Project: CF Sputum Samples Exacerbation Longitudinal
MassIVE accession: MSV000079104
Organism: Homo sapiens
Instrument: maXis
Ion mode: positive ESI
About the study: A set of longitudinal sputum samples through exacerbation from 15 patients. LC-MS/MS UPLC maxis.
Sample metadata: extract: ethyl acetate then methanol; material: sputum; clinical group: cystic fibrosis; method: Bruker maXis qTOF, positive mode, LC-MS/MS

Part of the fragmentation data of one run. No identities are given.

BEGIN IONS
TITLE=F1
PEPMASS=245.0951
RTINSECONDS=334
101.9553 74
107.0848 93
108.9957 59
123.0342 64
128.9867 100
133.0215 70
144.9614 61
151.0524 74
160.0497 63
165.0055 61
169.0544 65
191.1271 66
208.9342 66
224.9600 64
END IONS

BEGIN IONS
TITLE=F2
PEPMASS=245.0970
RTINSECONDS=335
98.9775 48
107.0846 86
110.9746 30
112.9934 25
119.0838 40
124.9950 29
133.0423 25
135.0814 100
136.9925 26
138.0327 20
140.9872 24
143.0042 19
191.0422 51
221.9307 19
END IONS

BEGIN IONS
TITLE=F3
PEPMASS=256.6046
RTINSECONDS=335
98.9763 21
107.0866 35
108.0892 30
110.9756 20
119.0870 20
135.0816 100
140.9213 19
140.9871 37
169.0528 26
214.9139 22
216.9347 19
234.9407 22
234.9461 19
235.9504 22
END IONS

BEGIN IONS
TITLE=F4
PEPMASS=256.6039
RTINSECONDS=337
133.0399 41
135.0809 100
152.9544 34
169.0561 37
183.0186 35
183.0482 39
198.9173 46
214.9152 39
216.9310 53
221.9019 42
223.0180 36
223.9225 35
232.9337 38
254.1030 34
END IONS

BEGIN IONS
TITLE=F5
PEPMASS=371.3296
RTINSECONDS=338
96.9953 9
101.0550 10
153.0677 11
252.9243 10
260.0059 10
263.9034 10
268.2650 100
269.2723 31
271.0607 10
272.1201 9
290.8676 11
299.9100 10
310.9030 18
320.8989 10
END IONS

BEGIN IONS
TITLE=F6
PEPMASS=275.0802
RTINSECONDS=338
107.0863 73
119.0914 29
134.9476 41
135.0817 100
166.9301 30
192.9887 32
207.0174 29
209.1500 32
216.9435 33
217.9677 30
228.9656 38
233.9280 31
234.9508 49
248.9532 32
END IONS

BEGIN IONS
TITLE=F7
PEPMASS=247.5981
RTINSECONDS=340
98.9760 50
105.0673 29
107.0871 100
119.0906 34
124.9934 31
128.9840 29
134.0357 21
135.0813 85
140.9878 28
141.9936 22
143.0015 40
156.0450 34
173.0129 21
200.9476 32
END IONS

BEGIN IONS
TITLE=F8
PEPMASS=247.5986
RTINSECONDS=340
98.9768 52
110.9775 58
135.0805 100
140.9878 73
147.0366 42
148.9688 25
160.0497 44
161.1325 29
169.0592 25
185.0073 24
200.9487 26
205.0545 24
206.9266 24
209.0551 35
END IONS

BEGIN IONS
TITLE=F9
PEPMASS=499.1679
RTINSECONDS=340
161.0230 53
199.9991 54
233.0437 94
277.0790 55
292.9301 64
319.0889 100
319.8623 56
325.1123 91
332.8781 60
337.0876 60
349.1938 56
368.8918 53
370.9052 51
437.1966 73
END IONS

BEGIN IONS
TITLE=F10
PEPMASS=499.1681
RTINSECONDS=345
112.9930 51
185.0116 67
203.0240 81
221.0341 47
235.1715 47
247.0627 100
251.0687 53
289.0747 63
311.0785 60
319.0875 62
327.9210 53
337.1013 63
365.0981 58
437.3167 52
END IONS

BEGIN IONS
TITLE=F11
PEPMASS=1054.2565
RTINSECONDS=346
129.0531 27
130.0623 15
130.1587 13
132.9103 17
229.1253 16
358.1758 100
359.1804 26
434.6904 13
471.2564 25
472.2480 12
569.9187 12
849.8301 14
943.9849 13
944.9992 14
END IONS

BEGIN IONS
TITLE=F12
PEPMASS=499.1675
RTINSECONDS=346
135.0907 56
185.0161 67
233.0553 68
251.0593 57
269.0770 64
289.0822 53
293.0723 53
319.0889 52
320.0931 100
325.0956 65
337.1016 73
365.0974 82
453.1578 63
471.1772 53
END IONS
